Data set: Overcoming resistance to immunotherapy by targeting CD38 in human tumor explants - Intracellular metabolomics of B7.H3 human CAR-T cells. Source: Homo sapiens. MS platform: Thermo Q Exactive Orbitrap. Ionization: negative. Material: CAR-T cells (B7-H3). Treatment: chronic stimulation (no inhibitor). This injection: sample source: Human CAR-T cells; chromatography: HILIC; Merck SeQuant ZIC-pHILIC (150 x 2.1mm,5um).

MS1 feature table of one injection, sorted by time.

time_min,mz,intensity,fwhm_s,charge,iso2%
1.15,203.093,1.6e5,8,-,-
1.15,192.041,1.5e5,8,-,-
1.15,219.088,1.5e5,8,-,-
1.15,176.057,1.5e5,8,-,-
1.15,165.078,1.5e5,5,-,-
1.27,96.977,6.0e5,41,-,-
1.41,132.056,8.4e5,5,-,-
1.41,148.051,5.4e5,5,-,-
1.41,121.052,4.4e5,6,-,-
1.41,133.052,4.2e5,5,-,-
1.41,171.067,3.4e5,6,-,-
1.41,118.041,3.1e5,5,-,-
1.41,175.062,3.0e5,6,-,-
1.41,147.067,2.7e5,5,-,-
1.41,189.078,2.0e5,5,-,-
1.41,162.067,2.0e5,6,-,-
1.41,202.073,1.7e5,5,-,-
1.41,179.057,1.6e5,5,-,-
1.41,177.078,1.6e5,5,-,-
1.41,173.083,1.5e5,6,-,-
1.43,145.052,5.5e5,6,-,-
1.43,163.062,3.5e5,6,-,-
1.59,773.536,2.3e5,13,-,-
1.59,836.548,2.1e5,10,1,-
1.59,788.548,2.0e5,16,1,99
1.59,834.530,1.8e5,12,1,-
1.59,911.567,1.8e5,9,1,-
1.59,812.546,1.6e5,12,-,-
1.59,810.530,1.6e5,15,1,-
1.59,465.303,1.6e5,8,1,-
1.61,722.514,6.5e5,16,1,-
1.61,766.542,4.6e5,15,1,-
1.61,750.547,4.5e5,16,1,-
1.61,746.514,4.2e5,12,-,-
1.61,774.546,3.5e5,16,1,-
1.61,883.536,3.5e5,10,1,-
1.61,747.518,3.4e5,13,-,-
1.61,861.552,2.2e5,10,-,-
1.61,764.526,2.1e5,13,-,-
1.63,748.531,9.1e5,14,1,-
1.63,772.531,2.5e5,12,-,-
1.63,776.561,2.4e5,13,1,-
1.63,842.558,2.3e5,16,-,-
1.63,441.252,2.2e5,15,-,-
1.63,894.588,2.0e5,9,1,-
1.63,826.562,2.0e5,9,1,-
1.63,869.577,2.0e5,13,-,-
1.65,339.199,9.5e5,15,1,-
1.66,421.226,9.3e5,12,1,-
1.66,820.572,8.2e5,16,1,15
1.66,671.143,8.1e5,13,1,8
1.66,870.589,3.9e5,13,1,-
1.66,818.557,3.0e5,14,1,-
1.66,742.540,2.0e5,15,1,-
1.66,485.278,1.7e5,9,-,-
1.68,846.589,6.4e5,19,1,29
1.68,281.248,5.0e5,15,1,35
1.68,868.573,4.0e5,12,-,-
1.68,763.564,4.0e5,19,-,-
1.68,353.200,3.6e5,14,-,-
1.68,854.594,2.8e5,12,1,28
1.68,323.189,2.5e5,15,-,-
1.68,844.573,2.3e5,16,1,-
1.68,367.215,2.1e5,10,-,-
1.68,281.150,1.9e5,20,-,-
1.68,499.148,1.7e5,20,-,-
1.68,158.047,1.6e5,20,-,-
1.68,135.067,1.6e5,10,-,-
1.68,852.579,1.5e5,15,1,-
1.68,872.602,1.5e5,20,-,-
1.70,121.052,1.1e6,5,-,-
1.70,145.052,1.0e6,8,-,-
1.70,171.067,1.0e6,5,-,-
1.70,148.051,9.2e5,7,-,-
1.70,163.062,8.6e5,6,-,-
1.70,122.036,7.2e5,16,-,-
1.70,133.052,6.5e5,7,-,-
1.70,136.051,5.9e5,9,-,-
1.70,175.062,5.7e5,10,-,-
1.70,157.052,5.7e5,15,-,-
1.70,313.078,5.7e5,14,-,-
1.70,159.067,5.7e5,8,-,-
1.70,118.041,5.0e5,12,-,-
1.70,189.078,4.5e5,8,-,-
1.70,150.067,4.4e5,8,-,-
1.70,198.078,4.0e5,7,-,-
1.70,130.041,4.0e5,8,-,-
1.70,162.067,3.9e5,8,-,-
1.70,186.078,3.7e5,8,-,-
1.70,108.020,3.5e5,8,-,-
1.70,202.073,3.4e5,10,-,-
1.70,147.067,3.4e5,7,-,-
1.70,397.226,3.2e5,15,-,-
1.70,105.045,3.2e5,16,-,-
1.70,173.083,3.0e5,5,-,-
1.70,161.046,2.9e5,17,-,-
1.70,216.088,2.9e5,8,-,-
1.70,177.078,2.9e5,15,-,-
1.70,187.062,2.9e5,12,-,-
1.70,214.073,2.9e5,9,-,-
1.70,160.051,2.9e5,10,-,-
1.70,179.057,2.8e5,6,-,-
1.70,200.093,2.8e5,7,-,-
1.70,210.078,2.8e5,9,-,-
1.70,149.046,2.8e5,5,-,-
1.70,144.056,2.6e5,7,-,-
1.70,166.062,2.6e5,6,-,-
1.70,201.078,2.6e5,8,-,-
1.70,146.072,2.5e5,9,-,-
1.70,164.046,2.4e5,9,-,-
1.70,228.088,2.3e5,6,-,-
1.70,193.072,2.3e5,6,-,-
1.70,172.062,2.3e5,13,-,-
1.70,152.046,2.2e5,6,-,-
1.70,205.072,2.2e5,7,-,-
1.70,160.062,2.2e5,7,-,-
1.70,174.067,2.2e5,6,-,-
1.70,121.040,2.0e5,15,-,-
1.70,191.093,2.0e5,8,-,-
1.70,277.144,2.0e5,28,-,-
1.70,133.040,1.9e5,9,-,-
1.70,178.062,1.9e5,10,-,-
1.70,225.089,1.8e5,9,-,-
1.70,113.035,1.8e5,7,-,-
1.70,242.104,1.7e5,10,-,-
1.70,204.089,1.6e5,8,-,-
1.70,212.093,1.6e5,14,-,-
1.70,190.073,1.6e5,8,-,-
1.70,183.067,1.5e5,8,-,-
1.72,435.957,8.6e5,9,-,-
1.72,279.163,8.2e5,10,1,-
1.72,309.173,5.4e5,13,1,22
1.72,315.136,4.7e5,9,-,-
1.72,672.405,3.2e5,12,1,-
1.72,183.011,2.1e5,15,-,-
1.72,79.957,1.5e5,6,-,-
1.74,283.110,9.9e5,9,-,-
1.74,764.566,2.2e5,15,1,-
1.74,369.980,2.2e5,9,-,-
1.74,255.243,2.1e5,15,-,-
1.74,792.543,2.1e5,16,-,-
1.74,281.134,2.0e5,8,-,-
1.76,283.137,1.2e6,12,1,7
1.76,309.152,7.5e5,12,1,25
1.76,339.163,2.8e5,13,-,-
1.76,323.168,2.5e5,13,-,-
1.76,686.422,2.1e5,12,-,-
1.76,241.217,1.6e5,30,-,-
1.78,295.137,8.8e5,10,1,29
1.78,279.123,7.5e5,14,1,33
1.78,325.147,4.7e5,10,1,-
1.78,280.951,4.1e5,7,-,-
1.78,341.179,3.4e5,13,-,-
1.78,311.132,3.4e5,9,-,-
1.78,385.178,3.0e5,14,-,-
1.78,269.121,2.8e5,9,-,-
1.78,267.105,2.3e5,9,-,-
1.78,297.170,2.2e5,14,-,-
1.78,281.142,2.2e5,9,-,-
1.78,307.137,1.7e5,12,-,-
1.80,413.196,1.2e6,15,1,-
1.80,223.028,1.0e6,13,-,-
1.80,471.117,6.8e5,15,1,19
1.80,227.201,5.9e5,21,1,-
1.80,327.163,5.5e5,10,1,-
1.80,257.175,5.0e5,12,1,-
1.80,485.133,4.1e5,20,1,-
1.80,313.148,3.6e5,9,1,-
1.80,269.084,3.4e5,8,-,-
1.80,240.058,3.3e5,8,-,-
1.80,283.100,2.6e5,10,-,-
1.80,249.152,2.5e5,9,-,-
1.80,297.243,2.5e5,16,-,-
1.80,205.159,2.2e5,16,-,-
1.80,297.046,2.0e5,20,-,-
1.80,133.066,1.8e5,14,-,-
1.80,269.130,1.6e5,8,-,-
1.80,297.116,1.6e5,8,-,-
1.82,269.211,5.4e5,16,1,-
1.82,255.069,5.4e5,7,-,-
1.82,225.071,3.5e5,7,-,-
1.84,199.170,4.5e5,13,-,-
1.84,271.227,2.1e5,15,-,-
1.86,293.121,1.6e5,10,-,-
1.88,241.053,5.4e5,9,1,-
1.88,386.099,1.7e5,12,-,-
1.92,222.040,7.6e5,12,1,-
1.92,185.154,6.1e5,12,1,-
1.92,261.058,2.1e5,8,-,-
1.94,201.066,1.8e5,14,-,-
1.94,433.030,1.8e5,9,-,-
1.94,401.110,1.6e5,10,-,-
1.95,166.040,6.9e5,8,-,-
1.95,149.009,6.8e5,8,-,-
1.95,299.114,4.4e5,9,1,-
1.95,209.094,3.1e5,7,-,-
1.95,329.125,2.9e5,12,1,-
1.95,498.289,2.9e5,12,1,-
1.95,385.115,2.6e5,9,-,-
1.95,281.059,1.5e5,12,-,-
